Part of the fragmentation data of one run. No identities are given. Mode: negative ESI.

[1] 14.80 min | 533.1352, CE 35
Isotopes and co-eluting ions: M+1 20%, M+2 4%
Mz 251.8431 Int 2; Mz 253.9598 Int 4; Mz 331.9908 Int 2; Mz 341.9589 Int 28; Mz 414.0635 Int 8; Mz 436.0200 Int 100; Mz 443.7785 Int 1; Mz 487.8500 Int 1; Mz 515.9110 Int 5

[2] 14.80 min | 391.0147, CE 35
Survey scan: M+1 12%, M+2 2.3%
Mz 110.9717 Int 18; Mz 112.0567 Int 12; Mz 155.0272 Int 10; Mz 191.0960 Int 46; Mz 192.0085 Int 65; Mz 198.9055 Int 21; Mz 199.9009 Int 21; Mz 217.0470 Int 100; Mz 218.0391 Int 51; Mz 257.9822 Int 11; Mz 302.0850 Int 7; Mz 345.9186 Int 34; Mz 347.9640 Int 18; Mz 374.2359 Int 12

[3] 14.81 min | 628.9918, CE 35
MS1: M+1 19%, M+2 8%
Mz 201.0475 Int 3; Mz 229.0168 Int 5; Mz 333.0997 Int 9; Mz 437.0543 Int 100; Mz 449.1861 Int 12; Mz 495.6544 Int 6; Mz 512.7808 Int 4; Mz 525.1855 Int 23; Mz 584.7125 Int 7

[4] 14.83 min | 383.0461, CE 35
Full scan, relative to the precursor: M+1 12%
Mz 113.0585 Int 68; Mz 136.8460 Int 25; Mz 157.1720 Int 17; Mz 191.0237 Int 100; Mz 206.9144 Int 13; Mz 240.9837 Int 18; Mz 261.1378 Int 15; Mz 323.0165 Int 20; Mz 339.0983 Int 17; Mz 341.1356 Int 71; Mz 365.4306 Int 12

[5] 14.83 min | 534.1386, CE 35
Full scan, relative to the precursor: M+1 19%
Mz 210.0158 Int 1; Mz 241.0276 Int 2; Mz 272.2901 Int 2; Mz 314.0632 Int 3; Mz 341.9990 Int 24; Mz 370.3145 Int 1; Mz 402.8487 Int 6; Mz 417.9909 Int 2; Mz 435.8932 Int 100; Mz 436.5142 Int 2; Mz 443.9335 Int 2; Mz 489.9176 Int 22; Mz 490.5333 Int 2; Mz 515.9431 Int 10

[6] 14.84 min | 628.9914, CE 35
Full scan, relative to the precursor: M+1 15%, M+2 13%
Mz 332.9783 Int 5; Mz 389.3522 Int 2; Mz 411.1370 Int 9; Mz 437.1061 Int 100; Mz 438.2430 Int 7; Mz 452.1795 Int 2; Mz 494.4090 Int 4; Mz 524.6282 Int 10; Mz 525.3320 Int 3; Mz 528.3998 Int 14; Mz 531.3972 Int 4; Mz 538.0762 Int 6; Mz 584.2166 Int 7; Mz 599.6342 Int 15

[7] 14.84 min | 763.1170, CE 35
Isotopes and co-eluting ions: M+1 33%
Mz 421.1349 Int 100; Mz 571.3441 Int 61

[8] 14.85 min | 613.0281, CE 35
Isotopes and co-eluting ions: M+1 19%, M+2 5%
Mz 254.7513 Int 2; Mz 306.9457 Int 2; Mz 402.9556 Int 6; Mz 421.1856 Int 100; Mz 595.2386 Int 2

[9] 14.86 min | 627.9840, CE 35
Mz 272.8018 Int 4; Mz 286.0971 Int 5; Mz 320.0198 Int 4; Mz 332.8997 Int 12; Mz 342.1776 Int 5; Mz 401.0866 Int 4; Mz 429.3550 Int 2; Mz 435.8528 Int 5; Mz 437.1284 Int 100; Mz 438.3936 Int 2; Mz 494.6946 Int 3; Mz 530.9204 Int 10; Mz 549.1161 Int 5; Mz 584.3651 Int 10

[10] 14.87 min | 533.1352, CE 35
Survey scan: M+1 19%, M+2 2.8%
Mz 195.9350 Int 1; Mz 200.0878 Int 7; Mz 209.7820 Int 4; Mz 329.8278 Int 2; Mz 341.2499 Int 3; Mz 341.9348 Int 25; Mz 359.9756 Int 2; Mz 370.2975 Int 4; Mz 391.9171 Int 5; Mz 402.9788 Int 3; Mz 436.0082 Int 100; Mz 516.2288 Int 4

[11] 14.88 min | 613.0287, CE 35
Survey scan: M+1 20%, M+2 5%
Mz 402.8750 Int 5; Mz 421.0163 Int 100; Mz 531.1584 Int 2; Mz 594.7335 Int 2

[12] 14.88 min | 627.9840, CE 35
Mz 190.9934 Int 11; Mz 394.9747 Int 29; Mz 417.9648 Int 21; Mz 428.2097 Int 13; Mz 432.8912 Int 11; Mz 434.1671 Int 19; Mz 435.9828 Int 41; Mz 437.3734 Int 21; Mz 438.1093 Int 100; Mz 480.4933 Int 10; Mz 494.1140 Int 43; Mz 547.7223 Int 18; Mz 581.9626 Int 40; Mz 584.1089 Int 30

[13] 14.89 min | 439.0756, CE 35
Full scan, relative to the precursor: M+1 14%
Mz 202.9569 Int 8; Mz 228.9495 Int 27; Mz 230.8809 Int 50; Mz 239.0956 Int 43; Mz 241.9773 Int 11; Mz 247.0655 Int 27; Mz 316.9999 Int 48; Mz 321.1634 Int 12; Mz 331.8398 Int 10; Mz 333.0672 Int 13; Mz 335.0450 Int 86; Mz 394.1982 Int 13; Mz 403.0716 Int 11; Mz 420.9990 Int 100

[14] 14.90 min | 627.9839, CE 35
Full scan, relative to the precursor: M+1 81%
Mz 288.1955 Int 32; Mz 320.3224 Int 29; Mz 409.3522 Int 29; Mz 435.9503 Int 100; Mz 437.8849 Int 28; Mz 466.1409 Int 29; Mz 494.0075 Int 15; Mz 524.0444 Int 57; Mz 530.3317 Int 81; Mz 583.9850 Int 12; Mz 610.1672 Int 27

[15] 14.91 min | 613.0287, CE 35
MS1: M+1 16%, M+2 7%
Mz 196.9444 Int 1; Mz 317.2192 Int 5; Mz 402.9351 Int 4; Mz 421.1168 Int 100; Mz 484.0380 Int 1; Mz 595.0004 Int 2

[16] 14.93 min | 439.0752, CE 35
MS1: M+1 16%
Mz 178.8872 Int 9; Mz 230.8978 Int 38; Mz 243.1420 Int 12; Mz 259.1660 Int 13; Mz 277.1301 Int 23; Mz 289.1389 Int 11; Mz 304.9486 Int 18; Mz 316.9483 Int 44; Mz 334.1066 Int 37; Mz 335.0887 Int 100; Mz 395.0171 Int 20; Mz 403.2243 Int 11; Mz 419.0525 Int 15; Mz 421.0293 Int 99

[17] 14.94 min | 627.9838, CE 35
Mz 228.1631 Int 40; Mz 241.9941 Int 20; Mz 428.0081 Int 50; Mz 435.1970 Int 65; Mz 436.1378 Int 100; Mz 493.9155 Int 13; Mz 520.4224 Int 39; Mz 530.2418 Int 8; Mz 540.0126 Int 56; Mz 584.0427 Int 39

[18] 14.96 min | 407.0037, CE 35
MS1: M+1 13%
Mz 188.8854 Int 1; Mz 191.0592 Int 1; Mz 198.9838 Int 3; Mz 232.9790 Int 29; Mz 243.0314 Int 2; Mz 274.9717 Int 12; Mz 285.0965 Int 3; Mz 303.0378 Int 100; Mz 345.0777 Int 2; Mz 346.9532 Int 1; Mz 371.1128 Int 3; Mz 389.0404 Int 71

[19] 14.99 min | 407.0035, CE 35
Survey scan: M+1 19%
Mz 189.0365 Int 1; Mz 191.0738 Int 1; Mz 192.0225 Int 1; Mz 198.9370 Int 4; Mz 233.0012 Int 30; Mz 242.9956 Int 1; Mz 275.0944 Int 13; Mz 284.9926 Int 4; Mz 303.0255 Int 100; Mz 345.1546 Int 1; Mz 346.9978 Int 2; Mz 371.1060 Int 2; Mz 389.0591 Int 73

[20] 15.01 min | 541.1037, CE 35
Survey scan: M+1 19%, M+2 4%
Mz 154.8277 Int 8; Mz 199.0265 Int 100; Mz 348.8213 Int 3; Mz 361.0015 Int 6; Mz 375.3045 Int 3; Mz 405.5001 Int 1; Mz 442.7485 Int 2; Mz 481.5064 Int 2

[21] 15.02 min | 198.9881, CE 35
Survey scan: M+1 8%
Mz 154.9220 Int 100

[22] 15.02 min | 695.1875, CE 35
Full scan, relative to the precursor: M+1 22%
Mz 460.6542 Int 41; Mz 465.1493 Int 11; Mz 501.6054 Int 77; Mz 502.8257 Int 100; Mz 520.7252 Int 8; Mz 533.2316 Int 12; Mz 573.2194 Int 10; Mz 676.6464 Int 35

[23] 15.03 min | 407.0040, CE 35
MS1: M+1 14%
Mz 198.9508 Int 5; Mz 232.9750 Int 31; Mz 242.9834 Int 1; Mz 275.0995 Int 12; Mz 285.0493 Int 4; Mz 303.0236 Int 100; Mz 347.0040 Int 2; Mz 371.0336 Int 2; Mz 389.0578 Int 78

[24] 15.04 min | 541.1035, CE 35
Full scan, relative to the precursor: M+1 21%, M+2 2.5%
Mz 154.9604 Int 10; Mz 191.1321 Int 4; Mz 199.0087 Int 100; Mz 349.0193 Int 3; Mz 361.1271 Int 3; Mz 408.8012 Int 1; Mz 425.0359 Int 2; Mz 437.1799 Int 2; Mz 443.2105 Int 2; Mz 497.0398 Int 2; Mz 523.0186 Int 2

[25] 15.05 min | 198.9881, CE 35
Mz 155.0069 Int 100

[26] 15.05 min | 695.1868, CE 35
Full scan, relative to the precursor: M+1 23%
Mz 293.1205 Int 51; Mz 465.0306 Int 56; Mz 481.2419 Int 64; Mz 502.1710 Int 43; Mz 533.0625 Int 56; Mz 596.5644 Int 87; Mz 609.7354 Int 25; Mz 677.2762 Int 100

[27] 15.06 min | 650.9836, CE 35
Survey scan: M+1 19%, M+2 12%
Mz 459.0381 Int 100; Mz 586.9567 Int 1; Mz 632.7247 Int 2

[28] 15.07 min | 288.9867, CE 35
Mz 96.8994 Int 1; Mz 191.0055 Int 100; Mz 243.1143 Int 1

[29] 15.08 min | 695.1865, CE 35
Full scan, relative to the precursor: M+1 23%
Mz 350.9946 Int 4; Mz 353.2026 Int 10; Mz 495.1034 Int 4; Mz 502.9498 Int 100; Mz 515.2391 Int 8; Mz 677.3967 Int 14

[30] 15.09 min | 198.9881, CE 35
Mz 154.9365 Int 100

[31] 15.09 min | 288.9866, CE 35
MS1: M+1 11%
Mz 191.0648 Int 100; Mz 241.8675 Int 1; Mz 243.1184 Int 1

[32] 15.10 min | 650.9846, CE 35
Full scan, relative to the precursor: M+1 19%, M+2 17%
Mz 459.0059 Int 100

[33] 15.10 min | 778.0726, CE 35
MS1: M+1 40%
Mz 272.0973 Int 9; Mz 435.8923 Int 94; Mz 504.2576 Int 10; Mz 506.4014 Int 9; Mz 585.3302 Int 2; Mz 586.0888 Int 100; Mz 680.0174 Int 9; Mz 731.4286 Int 2; Mz 734.4267 Int 6

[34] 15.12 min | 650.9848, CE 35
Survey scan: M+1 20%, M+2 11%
Mz 190.9671 Int 1; Mz 440.8934 Int 1; Mz 459.0597 Int 100

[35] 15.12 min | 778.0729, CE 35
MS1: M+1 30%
Mz 258.0334 Int 5; Mz 435.9655 Int 100; Mz 486.4099 Int 9; Mz 586.1973 Int 100; Mz 685.3162 Int 6; Mz 760.5103 Int 6

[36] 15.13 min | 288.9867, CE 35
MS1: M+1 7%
Mz 190.9973 Int 100; Mz 243.0197 Int 1; Mz 270.9114 Int 1

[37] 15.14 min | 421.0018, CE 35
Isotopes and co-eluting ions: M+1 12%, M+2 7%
Mz 173.0119 Int 2; Mz 174.0095 Int 3; Mz 190.9865 Int 100; Mz 192.0364 Int 57; Mz 306.1819 Int 2; Mz 318.0960 Int 3; Mz 377.1778 Int 1; Mz 379.1901 Int 1; Mz 402.9111 Int 1; Mz 404.0650 Int 3

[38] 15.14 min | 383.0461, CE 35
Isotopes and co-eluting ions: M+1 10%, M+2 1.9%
Mz 191.1140 Int 5; Mz 192.1588 Int 19; Mz 207.0616 Int 4; Mz 241.2088 Int 5; Mz 246.1961 Int 4; Mz 272.7970 Int 6; Mz 294.0685 Int 5; Mz 337.9410 Int 100; Mz 341.0937 Int 17; Mz 342.1302 Int 7; Mz 353.9347 Int 6; Mz 365.1962 Int 4; Mz 366.1537 Int 15

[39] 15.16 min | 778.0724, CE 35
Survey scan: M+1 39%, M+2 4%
Mz 284.1161 Int 5; Mz 418.2131 Int 5; Mz 436.0143 Int 39; Mz 516.3671 Int 5; Mz 540.2351 Int 2; Mz 572.6999 Int 4; Mz 586.2241 Int 100; Mz 588.2141 Int 10; Mz 645.4297 Int 8

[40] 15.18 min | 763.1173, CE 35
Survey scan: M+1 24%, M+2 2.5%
Mz 273.7898 Int 9; Mz 348.7488 Int 22; Mz 474.2015 Int 100; Mz 533.9849 Int 59; Mz 571.2569 Int 34; Mz 572.0144 Int 22; Mz 660.7925 Int 16; Mz 666.0081 Int 63

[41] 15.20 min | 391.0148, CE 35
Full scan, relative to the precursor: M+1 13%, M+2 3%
Mz 110.9939 Int 10; Mz 154.8578 Int 3; Mz 190.9857 Int 55; Mz 196.9136 Int 2; Mz 198.9647 Int 7; Mz 216.2204 Int 20; Mz 217.0964 Int 100; Mz 258.7592 Int 2; Mz 287.0286 Int 1; Mz 329.1512 Int 4; Mz 344.2232 Int 3; Mz 346.9914 Int 2; Mz 371.9206 Int 4; Mz 373.0731 Int 9

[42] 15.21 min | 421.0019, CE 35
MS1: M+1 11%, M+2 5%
Mz 172.8983 Int 5; Mz 190.9611 Int 82; Mz 191.9684 Int 100; Mz 253.9781 Int 1; Mz 403.9548 Int 5

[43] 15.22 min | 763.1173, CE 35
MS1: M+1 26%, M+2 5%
Mz 474.1329 Int 14; Mz 528.1763 Int 17; Mz 556.1810 Int 15; Mz 570.9446 Int 15; Mz 571.8195 Int 100

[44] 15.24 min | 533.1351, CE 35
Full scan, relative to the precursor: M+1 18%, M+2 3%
Mz 429.1006 Int 100; Mz 514.7032 Int 8; Mz 516.0632 Int 24

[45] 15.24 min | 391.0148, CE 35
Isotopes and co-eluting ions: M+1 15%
Mz 110.9057 Int 4; Mz 154.9103 Int 3; Mz 173.0545 Int 3; Mz 191.0800 Int 79; Mz 198.9815 Int 22; Mz 216.0531 Int 10; Mz 217.0719 Int 100; Mz 218.1103 Int 2; Mz 259.1569 Int 2; Mz 329.1595 Int 2; Mz 344.2729 Int 6; Mz 346.2893 Int 2; Mz 355.3372 Int 2; Mz 373.1984 Int 11

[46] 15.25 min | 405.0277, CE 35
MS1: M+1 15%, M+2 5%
Mz 172.9836 Int 2; Mz 190.9545 Int 100; Mz 197.0676 Int 2; Mz 212.9917 Int 1; Mz 248.9801 Int 1; Mz 282.9874 Int 2; Mz 300.9958 Int 9; Mz 369.0517 Int 1; Mz 387.1064 Int 22

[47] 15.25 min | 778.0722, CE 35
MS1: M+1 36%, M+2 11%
Mz 315.1412 Int 2; Mz 436.3491 Int 34; Mz 437.1234 Int 100; Mz 472.2666 Int 5; Mz 549.2375 Int 8; Mz 586.2411 Int 27; Mz 587.1298 Int 54; Mz 691.2446 Int 7; Mz 735.2656 Int 11

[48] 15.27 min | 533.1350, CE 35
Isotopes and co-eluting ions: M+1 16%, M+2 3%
Mz 430.2885 Int 100; Mz 431.0920 Int 32; Mz 514.8495 Int 43

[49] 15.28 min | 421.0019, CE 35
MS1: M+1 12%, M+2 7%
Mz 173.0098 Int 1; Mz 191.0757 Int 100; Mz 403.0128 Int 1

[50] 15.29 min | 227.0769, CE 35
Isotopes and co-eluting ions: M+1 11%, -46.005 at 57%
Mz 181.0239 Int 100

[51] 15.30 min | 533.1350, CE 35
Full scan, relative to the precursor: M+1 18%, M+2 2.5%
Mz 190.9947 Int 99; Mz 435.0905 Int 24; Mz 497.4142 Int 26; Mz 515.7503 Int 100

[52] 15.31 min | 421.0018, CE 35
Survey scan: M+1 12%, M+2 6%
Mz 172.9615 Int 1; Mz 190.9814 Int 100; Mz 402.9157 Int 2

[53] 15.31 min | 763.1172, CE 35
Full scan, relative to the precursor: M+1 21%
Mz 421.3281 Int 46; Mz 572.0030 Int 94; Mz 744.3812 Int 100

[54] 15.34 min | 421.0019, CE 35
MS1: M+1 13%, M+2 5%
Mz 190.9993 Int 100; Mz 402.9131 Int 1

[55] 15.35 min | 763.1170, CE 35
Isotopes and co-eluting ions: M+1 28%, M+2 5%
Mz 303.1060 Int 17; Mz 316.9974 Int 16; Mz 340.9615 Int 11; Mz 393.4594 Int 49; Mz 421.0864 Int 100; Mz 570.7269 Int 55; Mz 659.3130 Int 28

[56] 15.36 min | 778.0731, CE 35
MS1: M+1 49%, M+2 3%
Mz 315.0154 Int 7; Mz 333.0656 Int 24; Mz 436.9431 Int 100; Mz 478.8550 Int 2; Mz 540.4234 Int 11; Mz 586.3946 Int 28; Mz 587.4880 Int 21

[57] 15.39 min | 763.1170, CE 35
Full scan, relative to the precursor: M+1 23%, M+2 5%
Mz 403.0632 Int 27; Mz 421.0908 Int 100; Mz 570.9351 Int 21; Mz 629.6381 Int 18; Mz 647.0579 Int 30; Mz 719.6063 Int 9; Mz 745.1119 Int 29

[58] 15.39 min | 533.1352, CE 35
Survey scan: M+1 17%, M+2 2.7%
Mz 237.9418 Int 2; Mz 297.9586 Int 2; Mz 341.7526 Int 28; Mz 406.9135 Int 2; Mz 436.0208 Int 100; Mz 439.5244 Int 1; Mz 444.4903 Int 1; Mz 446.7689 Int 2; Mz 515.7475 Int 2; Mz 517.0853 Int 2

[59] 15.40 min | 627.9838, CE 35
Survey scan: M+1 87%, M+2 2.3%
Mz 228.9493 Int 5; Mz 291.7344 Int 4; Mz 333.0029 Int 5; Mz 343.0432 Int 3; Mz 347.0653 Int 2; Mz 418.9865 Int 2; Mz 436.9526 Int 100; Mz 438.2642 Int 4; Mz 506.9076 Int 3; Mz 525.1345 Int 5; Mz 531.1749 Int 9; Mz 557.2830 Int 3; Mz 610.0847 Int 2; Mz 610.8572 Int 5

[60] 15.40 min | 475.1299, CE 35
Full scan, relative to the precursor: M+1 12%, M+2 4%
Mz 191.0057 Int 6; Mz 238.9320 Int 5; Mz 280.9575 Int 12; Mz 296.9169 Int 2; Mz 302.1189 Int 5; Mz 324.9084 Int 11; Mz 341.0477 Int 9; Mz 371.0197 Int 22; Mz 386.7744 Int 7; Mz 395.2552 Int 8; Mz 413.0568 Int 24; Mz 431.3291 Int 8; Mz 438.9066 Int 7; Mz 457.0390 Int 100

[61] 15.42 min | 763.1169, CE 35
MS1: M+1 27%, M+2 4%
Mz 403.2153 Int 21; Mz 421.2197 Int 100; Mz 445.2677 Int 88; Mz 552.8138 Int 25; Mz 571.1935 Int 70; Mz 745.2503 Int 47

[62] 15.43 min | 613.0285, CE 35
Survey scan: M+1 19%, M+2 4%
Mz 212.8199 Int 1; Mz 317.0576 Int 1; Mz 402.8973 Int 2; Mz 421.0904 Int 100; Mz 515.1635 Int 1; Mz 569.4686 Int 1

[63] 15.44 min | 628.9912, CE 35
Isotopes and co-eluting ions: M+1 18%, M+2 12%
Mz 323.2717 Int 1; Mz 419.2007 Int 2; Mz 435.8587 Int 6; Mz 437.0237 Int 100; Mz 438.0468 Int 4; Mz 525.2216 Int 7; Mz 531.3893 Int 5; Mz 557.2731 Int 2; Mz 564.7194 Int 1; Mz 584.1508 Int 3; Mz 611.2211 Int 2

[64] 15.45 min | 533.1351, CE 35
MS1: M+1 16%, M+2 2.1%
Mz 190.9588 Int 1; Mz 253.8679 Int 2; Mz 281.7779 Int 2; Mz 323.8636 Int 1; Mz 341.9133 Int 39; Mz 360.0162 Int 3; Mz 392.1762 Int 2; Mz 430.1598 Int 3; Mz 431.3598 Int 2; Mz 435.9569 Int 100; Mz 444.0829 Int 4; Mz 446.2208 Int 1; Mz 488.1243 Int 1; Mz 515.6143 Int 4

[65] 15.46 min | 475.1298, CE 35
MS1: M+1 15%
Mz 132.8963 Int 1; Mz 198.8114 Int 1; Mz 324.9230 Int 4; Mz 326.9386 Int 1; Mz 341.2014 Int 3; Mz 370.7101 Int 10; Mz 371.3332 Int 3; Mz 384.0111 Int 1; Mz 384.9632 Int 7; Mz 394.9706 Int 8; Mz 412.9902 Int 12; Mz 430.9227 Int 2; Mz 439.1013 Int 3; Mz 456.9432 Int 100

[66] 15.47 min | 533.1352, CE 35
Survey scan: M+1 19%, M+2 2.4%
Mz 238.0577 Int 3; Mz 254.0052 Int 3; Mz 297.8582 Int 3; Mz 342.0190 Int 28; Mz 400.9085 Int 2; Mz 436.0274 Int 100; Mz 446.1995 Int 2; Mz 446.9255 Int 2; Mz 471.8087 Int 2; Mz 517.0985 Int 4

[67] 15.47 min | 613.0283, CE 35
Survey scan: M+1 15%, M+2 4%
Mz 307.1491 Int 1; Mz 358.9654 Int 1; Mz 403.1132 Int 6; Mz 421.1068 Int 100; Mz 515.0569 Int 2

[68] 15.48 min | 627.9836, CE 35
Mz 392.0172 Int 4; Mz 426.1141 Int 1; Mz 435.7537 Int 5; Mz 436.3701 Int 3; Mz 437.0398 Int 100; Mz 438.0949 Int 9; Mz 439.0756 Int 2; Mz 491.0368 Int 2; Mz 497.2383 Int 5; Mz 538.9719 Int 6; Mz 611.2341 Int 6

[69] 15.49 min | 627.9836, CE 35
Mz 285.1082 Int 17; Mz 285.9286 Int 34; Mz 314.1070 Int 19; Mz 331.8170 Int 14; Mz 434.0031 Int 43; Mz 435.8044 Int 100; Mz 436.5331 Int 51; Mz 437.9399 Int 30; Mz 465.1937 Int 8; Mz 466.3467 Int 19; Mz 584.1537 Int 23

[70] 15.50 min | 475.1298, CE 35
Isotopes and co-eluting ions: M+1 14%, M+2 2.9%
Mz 133.0857 Int 7; Mz 191.1489 Int 3; Mz 240.2640 Int 3; Mz 281.2176 Int 3; Mz 283.2415 Int 2; Mz 341.1325 Int 10; Mz 371.1017 Int 10; Mz 385.0968 Int 12; Mz 387.0952 Int 4; Mz 413.0649 Int 20; Mz 430.8853 Int 4; Mz 438.9779 Int 4; Mz 455.2312 Int 3; Mz 456.9751 Int 100

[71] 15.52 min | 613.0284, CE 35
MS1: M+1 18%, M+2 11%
Mz 299.0660 Int 2; Mz 317.0577 Int 1; Mz 402.9182 Int 5; Mz 421.1196 Int 100

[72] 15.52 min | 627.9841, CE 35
Mz 286.0451 Int 33; Mz 304.1970 Int 27; Mz 332.0430 Int 18; Mz 395.1104 Int 12; Mz 421.0584 Int 39; Mz 436.0219 Int 100; Mz 437.9152 Int 14; Mz 493.9412 Int 37; Mz 530.0839 Int 30; Mz 540.3365 Int 26; Mz 565.8930 Int 10; Mz 584.3638 Int 38

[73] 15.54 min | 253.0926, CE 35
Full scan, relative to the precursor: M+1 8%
Mz 137.0869 Int 3; Mz 177.2221 Int 1; Mz 207.1056 Int 100; Mz 235.1122 Int 2

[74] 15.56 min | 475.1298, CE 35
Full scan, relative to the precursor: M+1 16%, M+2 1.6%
Mz 134.0791 Int 12; Mz 190.9930 Int 15; Mz 309.3380 Int 15; Mz 325.9939 Int 12; Mz 341.8585 Int 75; Mz 369.1044 Int 11; Mz 371.9562 Int 9; Mz 378.1583 Int 18; Mz 386.0725 Int 11; Mz 389.2200 Int 100; Mz 431.9134 Int 37; Mz 440.1036 Int 15; Mz 457.6760 Int 25; Mz 458.2792 Int 38

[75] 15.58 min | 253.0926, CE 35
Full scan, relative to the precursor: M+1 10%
Mz 88.8924 Int 1; Mz 133.0008 Int 9; Mz 159.9066 Int 5; Mz 163.1029 Int 2; Mz 165.0201 Int 2; Mz 167.0315 Int 3; Mz 177.0559 Int 4; Mz 178.9151 Int 3; Mz 207.1707 Int 100; Mz 209.1433 Int 7; Mz 226.0885 Int 2; Mz 234.9982 Int 2

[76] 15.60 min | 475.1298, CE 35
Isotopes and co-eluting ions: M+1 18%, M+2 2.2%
Mz 191.0160 Int 9; Mz 271.1229 Int 9; Mz 324.0323 Int 12; Mz 342.1435 Int 26; Mz 377.9131 Int 18; Mz 386.3180 Int 9; Mz 389.1920 Int 67; Mz 414.0887 Int 16; Mz 414.9548 Int 8; Mz 431.7317 Int 29; Mz 440.0108 Int 15; Mz 445.4867 Int 7; Mz 456.9651 Int 9; Mz 457.8837 Int 100

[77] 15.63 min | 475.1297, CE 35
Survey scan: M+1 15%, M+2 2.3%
Mz 133.8692 Int 6; Mz 285.1367 Int 8; Mz 302.0052 Int 6; Mz 341.8467 Int 91; Mz 378.0828 Int 30; Mz 386.0135 Int 16; Mz 387.8805 Int 18; Mz 389.1902 Int 100; Mz 413.9831 Int 10; Mz 414.9862 Int 9; Mz 425.7780 Int 7; Mz 429.7852 Int 18; Mz 431.8899 Int 28; Mz 457.8083 Int 73

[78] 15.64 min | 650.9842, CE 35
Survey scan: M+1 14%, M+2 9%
Mz 309.1347 Int 1; Mz 383.2944 Int 2; Mz 397.0085 Int 1; Mz 459.0980 Int 100; Mz 517.0471 Int 1

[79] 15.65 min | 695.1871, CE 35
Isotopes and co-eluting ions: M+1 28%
Mz 386.9639 Int 26; Mz 464.7369 Int 28; Mz 465.3451 Int 25; Mz 502.9706 Int 23; Mz 596.9692 Int 24; Mz 621.1396 Int 16; Mz 631.0272 Int 7; Mz 649.2902 Int 100; Mz 663.2859 Int 16

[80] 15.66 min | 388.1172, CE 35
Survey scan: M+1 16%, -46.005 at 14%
Mz 300.0661 Int 1; Mz 341.3343 Int 14; Mz 342.2202 Int 100; Mz 370.0357 Int 1

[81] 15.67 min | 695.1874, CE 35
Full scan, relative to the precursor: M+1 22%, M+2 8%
Mz 352.7508 Int 7; Mz 423.0563 Int 10; Mz 491.2742 Int 14; Mz 502.0421 Int 25; Mz 503.1036 Int 100; Mz 597.7775 Int 13; Mz 676.7229 Int 8

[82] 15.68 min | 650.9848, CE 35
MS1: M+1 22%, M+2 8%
Mz 190.8663 Int 2; Mz 459.0606 Int 100; Mz 516.9044 Int 2; Mz 535.3563 Int 2

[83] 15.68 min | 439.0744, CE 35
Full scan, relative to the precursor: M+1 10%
Mz 190.8838 Int 7; Mz 231.0095 Int 6; Mz 259.0819 Int 6; Mz 259.9746 Int 7; Mz 277.1876 Int 6; Mz 305.0772 Int 100; Mz 316.8445 Int 15; Mz 332.8556 Int 12; Mz 334.0513 Int 4; Mz 334.9927 Int 34; Mz 341.1353 Int 10; Mz 377.1919 Int 6; Mz 392.9195 Int 12; Mz 421.0094 Int 27

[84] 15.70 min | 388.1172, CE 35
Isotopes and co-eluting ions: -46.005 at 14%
Mz 299.8728 Int 1; Mz 341.2183 Int 10; Mz 342.1755 Int 100

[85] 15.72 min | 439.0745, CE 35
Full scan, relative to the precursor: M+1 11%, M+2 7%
Mz 191.1503 Int 19; Mz 259.0805 Int 2; Mz 277.2743 Int 14; Mz 293.1004 Int 3; Mz 304.9803 Int 100; Mz 306.8449 Int 5; Mz 317.1844 Int 7; Mz 334.8981 Int 28; Mz 341.2919 Int 5; Mz 342.6602 Int 2; Mz 394.8883 Int 9; Mz 403.1357 Int 5; Mz 420.2076 Int 3; Mz 421.1977 Int 9

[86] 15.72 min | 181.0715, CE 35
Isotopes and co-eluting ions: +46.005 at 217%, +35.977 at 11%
Mz 59.0192 Int 5; Mz 70.9848 Int 5; Mz 73.0392 Int 3; Mz 85.0757 Int 3; Mz 88.9521 Int 27; Mz 100.9126 Int 40; Mz 113.0103 Int 10; Mz 114.9865 Int 4; Mz 118.8787 Int 39; Mz 130.9522 Int 16; Mz 143.0153 Int 11; Mz 148.9395 Int 8; Mz 160.9980 Int 6; Mz 163.0036 Int 100

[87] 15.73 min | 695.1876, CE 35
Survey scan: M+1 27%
Mz 352.7231 Int 77; Mz 464.9040 Int 40; Mz 484.9503 Int 73; Mz 503.3781 Int 100; Mz 523.0707 Int 46; Mz 560.9907 Int 77; Mz 596.9009 Int 54; Mz 633.9134 Int 79; Mz 677.0340 Int 37

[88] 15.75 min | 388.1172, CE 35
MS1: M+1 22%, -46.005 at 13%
Mz 299.9252 Int 1; Mz 341.3021 Int 12; Mz 342.2280 Int 100; Mz 369.9207 Int 2

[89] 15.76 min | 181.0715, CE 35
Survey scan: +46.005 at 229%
Mz 58.9285 Int 4; Mz 71.0054 Int 6; Mz 84.9315 Int 5; Mz 87.0237 Int 3; Mz 88.9645 Int 29; Mz 100.9060 Int 44; Mz 112.9851 Int 9; Mz 114.9895 Int 4; Mz 118.9126 Int 37; Mz 130.9574 Int 15; Mz 143.0236 Int 11; Mz 148.9630 Int 10; Mz 161.0186 Int 9; Mz 163.0016 Int 100

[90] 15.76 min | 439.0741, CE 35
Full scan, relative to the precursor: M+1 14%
Mz 170.8434 Int 1; Mz 191.0657 Int 3; Mz 245.1109 Int 3; Mz 277.0401 Int 4; Mz 288.9906 Int 2; Mz 296.9450 Int 4; Mz 303.2598 Int 3; Mz 305.0509 Int 100; Mz 333.8083 Int 3; Mz 335.0250 Int 22; Mz 341.1364 Int 4; Mz 393.3331 Int 3; Mz 394.9870 Int 3; Mz 421.0553 Int 6

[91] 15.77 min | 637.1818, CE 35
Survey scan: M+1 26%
Mz 294.9915 Int 26; Mz 341.2350 Int 12; Mz 409.3734 Int 9; Mz 426.9996 Int 7; Mz 443.0092 Int 3; Mz 445.1099 Int 100; Mz 462.9077 Int 5; Mz 502.8590 Int 15; Mz 521.3224 Int 16; Mz 548.9362 Int 21; Mz 601.0811 Int 19; Mz 618.9668 Int 13

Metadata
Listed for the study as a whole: Petroselinum crispum, blank sample
Mass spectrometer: LTQ-FT (Thermo Fisher Scientific)
Sample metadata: cultivar: Paramount; tissue: root; treatment: cultivation shelf grown; organism: Petroselinum crispum
Project: LC-MS analysis of parsley
Repository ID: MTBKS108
